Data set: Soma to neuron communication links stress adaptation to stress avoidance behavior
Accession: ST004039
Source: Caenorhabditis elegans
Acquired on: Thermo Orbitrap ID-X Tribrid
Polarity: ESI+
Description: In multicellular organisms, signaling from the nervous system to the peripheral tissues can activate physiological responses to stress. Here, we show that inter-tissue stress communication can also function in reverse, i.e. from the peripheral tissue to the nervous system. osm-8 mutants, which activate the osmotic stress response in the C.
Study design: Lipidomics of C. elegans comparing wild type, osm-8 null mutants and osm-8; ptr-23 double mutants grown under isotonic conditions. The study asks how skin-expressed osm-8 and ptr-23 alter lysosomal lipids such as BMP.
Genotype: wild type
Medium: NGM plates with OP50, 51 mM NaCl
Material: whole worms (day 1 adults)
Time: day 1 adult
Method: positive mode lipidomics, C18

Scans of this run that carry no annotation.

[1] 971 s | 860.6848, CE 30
{"peak_list": [[184.0732, 100]]}

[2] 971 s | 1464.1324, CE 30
{"peak_list": [[184.0739, 39], [577.5580, 53], [590.7052, 35], [605.5508, 100], [606.5573, 37]]}

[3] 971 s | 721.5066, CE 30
{"peak_list": [[85.1011, 97], [124.9314, 46], [181.0934, 37], [374.4395, 41], [564.1476, 40], [579.5634, 90], [580.5727, 100], [721.5162, 49]]}

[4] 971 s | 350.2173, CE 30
{"peak_list": [[55.3714, 85], [56.7972, 81], [73.0151, 86], [83.8965, 77], [90.8504, 79], [98.8098, 80], [125.5101, 77], [132.1264, 100]]}

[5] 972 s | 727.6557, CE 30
{"peak_list": [[86.7281, 82], [181.4020, 92], [489.6245, 95], [515.3708, 100], [633.9598, 86], [635.4069, 85]]}

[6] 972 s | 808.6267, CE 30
{"peak_list": [[184.0728, 14], [185.0754, 2], [232.0717, 2], [355.4400, 2], [363.9319, 1], [559.1947, 1], [808.6262, 100]]}

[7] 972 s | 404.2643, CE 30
{"peak_list": [[88.1117, 100], [92.9660, 45], [96.1335, 46], [219.9134, 50]]}

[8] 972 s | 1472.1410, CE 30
{"peak_list": [[200.1323, 11], [271.9495, 11], [325.2735, 36], [392.2928, 11], [615.5690, 100], [1285.4296, 13]]}

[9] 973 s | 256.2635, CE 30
{"peak_list": [[72.9953, 15], [73.0419, 15], [221.1197, 17], [256.2638, 100]]}

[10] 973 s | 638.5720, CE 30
{"peak_list": [[181.2025, 100], [309.7699, 96], [383.6720, 93], [628.1650, 100]]}

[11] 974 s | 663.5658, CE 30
{"peak_list": [[341.3059, 6], [342.3100, 11], [343.3122, 14], [344.3149, 8], [439.2029, 25], [495.2659, 100], [496.2686, 11], [551.3284, 61], [552.3312, 11], [607.3920, 19]]}

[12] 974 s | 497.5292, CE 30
{"peak_list": [[59.0604, 96], [89.0598, 100], [133.0862, 64], [190.2111, 60]]}

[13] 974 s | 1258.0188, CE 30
{"peak_list": [[260.3581, 31], [665.5132, 94], [666.5159, 100]]}

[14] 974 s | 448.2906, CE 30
{"peak_list": [[88.1120, 100], [97.0649, 33], [266.0924, 23], [354.1634, 25]]}

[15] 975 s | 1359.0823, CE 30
{"peak_list": [[494.7299, 97], [743.9706, 100], [913.7510, 96]]}

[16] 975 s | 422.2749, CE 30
{"peak_list": [[59.0601, 100], [84.7610, 87], [87.3950, 88]]}

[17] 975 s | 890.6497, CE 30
{"peak_list": [[95.0853, 93], [109.1009, 100], [121.1009, 82], [149.1330, 67], [184.0733, 94], [185.1781, 44], [265.0711, 57], [381.7608, 53], [831.0981, 47]]}

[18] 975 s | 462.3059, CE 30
{"peak_list": [[59.0607, 54], [88.1121, 100], [97.0651, 58], [102.1274, 71]]}

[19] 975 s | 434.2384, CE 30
{"peak_list": [[60.9008, 36], [74.0965, 41], [88.1121, 100], [95.3186, 31], [109.2874, 35]]}

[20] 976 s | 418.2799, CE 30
{"peak_list": [[59.0602, 40], [88.1121, 100], [111.0814, 38], [185.8675, 35]]}

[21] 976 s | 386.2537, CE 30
{"peak_list": [[55.9175, 41], [88.1121, 100], [290.2237, 37], [372.0342, 36], [374.0618, 35]]}

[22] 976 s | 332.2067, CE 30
{"peak_list": [[67.7060, 84], [97.0652, 100], [129.7131, 88], [132.2699, 100], [169.0859, 87], [179.1002, 84], [213.7107, 82]]}

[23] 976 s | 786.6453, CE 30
{"peak_list": [[184.0732, 100], [221.7762, 4], [238.2530, 10], [250.2528, 48], [268.2627, 5], [588.5734, 15], [590.5888, 4], [603.5382, 5], [631.5758, 8], [645.5722, 13]]}

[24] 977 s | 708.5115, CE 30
{"peak_list": [[135.9552, 8], [439.2058, 14], [495.2659, 100], [501.3993, 9], [551.3281, 100], [552.3388, 10], [607.3909, 80], [608.3940, 8], [663.4529, 46]]}

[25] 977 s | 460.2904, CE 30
{"peak_list": [[59.0604, 32], [88.1118, 56], [102.1274, 51], [106.8826, 30], [119.0851, 100], [120.9331, 30], [159.0658, 97], [383.3154, 78]]}

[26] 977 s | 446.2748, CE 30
{"peak_list": [[88.1119, 100], [92.0014, 31], [102.1276, 55], [272.1275, 26], [443.9420, 31]]}

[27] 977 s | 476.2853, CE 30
{"peak_list": [[55.2032, 68], [88.1122, 100], [88.3410, 77], [92.2742, 72], [128.3125, 78]]}

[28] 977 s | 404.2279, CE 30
{"peak_list": [[75.0884, 48], [88.1121, 100], [100.9666, 52], [101.0591, 55], [136.9672, 48], [316.8589, 55]]}

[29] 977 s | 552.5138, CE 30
{"peak_list": [[59.0603, 100], [60.0092, 74], [148.8967, 67], [156.8871, 67], [195.8752, 60], [215.8913, 65], [497.0057, 70]]}

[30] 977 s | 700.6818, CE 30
{"peak_list": [[480.0208, 100], [502.1583, 94]]}
